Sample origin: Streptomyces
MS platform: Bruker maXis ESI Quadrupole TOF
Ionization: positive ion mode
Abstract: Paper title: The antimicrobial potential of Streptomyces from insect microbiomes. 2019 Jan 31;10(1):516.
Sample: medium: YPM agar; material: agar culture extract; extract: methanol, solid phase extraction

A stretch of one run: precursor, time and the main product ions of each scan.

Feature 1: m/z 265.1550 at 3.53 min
146.063 100
147.065 14
149.064 5
160.115 12
162.094 6
166.088 41
192.065 6

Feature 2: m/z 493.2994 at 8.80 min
267.132 35
268.134 8
334.211 13
380.215 100
381.218 23
382.219 5
493.298 59

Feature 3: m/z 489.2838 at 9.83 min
313.177 24
327.195 36
371.181 51
403.208 29
404.211 22
413.264 100
414.270 28
445.293 23
470.286 95
471.289 30

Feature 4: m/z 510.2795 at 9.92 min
225.147 3
249.111 3
307.151 14
308.153 4
361.199 4
459.267 3
488.298 5
506.269 3
508.255 4
510.279 100

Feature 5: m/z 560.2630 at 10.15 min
560.262 100
560.436 4

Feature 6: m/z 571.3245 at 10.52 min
179.069 16
313.176 3
325.214 5
327.193 15
328.197 4
353.209 4
389.230 4
399.249 12
411.210 3
443.239 100
444.244 28
445.246 6
481.293 4
495.308 8
496.313 5
527.330 9
528.332 3
539.294 3
540.298 3
571.323 62

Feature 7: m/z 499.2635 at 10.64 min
435.248 5
453.257 100
454.261 33
455.264 13

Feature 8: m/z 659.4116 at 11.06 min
235.131 6
383.220 6
417.224 24
418.226 8
443.240 8
459.235 7
461.302 5
475.266 100
476.269 24
519.343 5
537.316 6
551.369 14
552.377 5
555.327 11
569.343 6
583.396 10
595.358 8
627.384 18
628.388 6
657.359 8
657.394 7
659.411 37

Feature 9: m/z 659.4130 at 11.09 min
235.131 8
383.218 16
417.223 20
418.228 9
443.237 14
459.235 6
461.247 7
475.265 100
476.269 25
505.292 7
533.360 12
537.317 8
551.369 28
552.373 9
555.328 9
569.342 7
583.394 13
595.357 10
609.378 8
627.385 36
628.388 16
659.411 50

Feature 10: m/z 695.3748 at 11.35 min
327.192 2
399.249 2
411.215 1
443.240 100
444.243 25
445.247 5
551.370 2
555.329 4
595.356 1
627.386 82
628.389 28
629.391 7

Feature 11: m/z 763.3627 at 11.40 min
273.071 4
399.251 5
443.240 65
444.243 22
445.247 5
465.219 6
627.385 100
628.389 27
629.389 11

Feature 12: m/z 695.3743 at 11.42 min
207.138 4
327.193 4
411.212 3
441.226 3
443.240 100
444.243 26
445.245 5
555.329 5
557.292 2
583.396 2
625.369 2
627.385 79
628.389 27
629.393 7
630.392 2

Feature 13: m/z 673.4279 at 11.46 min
401.265 3
417.224 5
443.240 7
444.244 4
459.237 4
461.249 9
475.265 15
569.344 28
570.345 14
571.352 3
601.374 4
641.401 6
642.415 3
643.416 11
644.418 6
671.392 4
673.427 100

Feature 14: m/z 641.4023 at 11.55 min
327.193 3
383.217 5
399.250 5
429.225 3
441.221 4
443.240 79
444.242 16
445.245 6
457.220 8
457.255 100
458.257 25
459.235 45
460.238 10
461.303 5
533.356 5
537.317 9
538.316 5
565.384 9
591.364 4
609.376 6
610.378 3
641.401 44

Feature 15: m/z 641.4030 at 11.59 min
327.193 2
341.209 2
413.265 5
425.233 3
443.240 38
444.243 10
457.219 15
457.255 100
458.220 5
458.259 24
459.234 34
460.239 8
461.241 2
515.350 2
533.360 4
537.317 4
538.318 2
565.385 4
569.341 3
577.353 2
609.377 3
641.401 44

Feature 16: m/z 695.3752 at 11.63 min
327.193 4
403.207 4
443.240 51
444.243 11
445.243 5
477.249 4
551.367 4
555.325 8
595.357 6
609.373 3
627.385 100
628.389 33
629.392 12

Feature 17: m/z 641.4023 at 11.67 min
223.132 6
383.219 5
411.213 5
443.239 100
444.243 31
457.216 11
457.255 74
458.259 17
459.234 54
460.238 10
471.273 6
501.332 5
515.347 7
559.337 6
565.386 9
566.349 5
591.368 10
609.376 6
610.374 5
611.353 7
639.351 6
641.398 40

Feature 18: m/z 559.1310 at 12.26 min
207.033 9
208.032 6
209.031 5
223.064 9
224.066 10
266.999 8
267.998 4
268.996 6
281.051 8
282.052 9
283.049 8
355.067 7
356.068 11
357.069 5
358.070 3
559.130 100

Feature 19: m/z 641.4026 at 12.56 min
327.190 2
367.221 1
399.247 1
411.211 1
441.223 2
443.239 100
444.242 23
445.246 5
459.234 4
471.270 11
472.274 3
473.250 7
474.252 2
525.280 1
531.292 2
609.373 5
610.378 3
641.402 15

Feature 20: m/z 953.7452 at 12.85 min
200.952 5
226.952 7
411.186 4
443.238 7
445.332 4
531.431 3
953.743 100

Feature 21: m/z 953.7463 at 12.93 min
158.967 3
226.951 6
297.298 5
311.313 3
529.427 4
953.743 100

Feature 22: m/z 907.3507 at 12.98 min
200.955 1
226.954 1
368.904 1
504.880 1
515.194 1
768.291 1
907.348 100

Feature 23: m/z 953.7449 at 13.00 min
200.953 3
226.952 5
297.298 7
315.304 3
336.927 3
478.885 2
529.429 3
953.743 100

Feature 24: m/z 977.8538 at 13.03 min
158.966 3
200.954 5
226.952 3
907.352 4
908.347 2
938.857 2
977.851 100

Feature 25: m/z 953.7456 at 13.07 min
158.967 2
200.953 3
226.951 2
237.080 3
297.296 3
311.308 2
315.307 2
413.266 3
446.334 2
529.431 4
531.428 2
569.365 2
614.855 2
953.743 100

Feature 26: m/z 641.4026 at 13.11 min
223.065 8
237.079 36
267.000 32
267.999 7
281.051 27
282.053 7
327.192 6
341.018 18
342.019 8
355.069 51
356.069 16
357.066 9
443.240 35
471.270 100
472.273 30
473.250 90
474.254 17
525.284 10
526.284 7
609.375 44
610.380 19
641.401 50

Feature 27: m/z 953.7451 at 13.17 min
158.966 2
179.002 1
193.054 2
200.952 2
226.952 3
263.097 1
278.146 2
297.299 3
298.295 2
311.312 2
381.389 1
431.286 2
432.288 1
446.338 1
529.427 2
530.430 2
531.431 1
698.617 1
949.817 2
950.824 1
953.743 100

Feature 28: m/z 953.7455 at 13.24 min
193.054 2
200.956 2
226.951 3
237.082 1
263.095 2
267.035 2
277.144 2
297.297 3
298.300 2
311.313 1
529.428 3
530.433 3
949.814 2
953.744 100

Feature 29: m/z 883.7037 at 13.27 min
158.966 5
200.953 10
226.952 6
881.705 54
883.701 100

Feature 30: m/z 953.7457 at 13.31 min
158.966 2
179.003 1
193.055 1
200.953 3
226.951 3
237.079 3
297.298 2
311.313 3
445.329 2
529.425 2
530.430 1
953.743 100
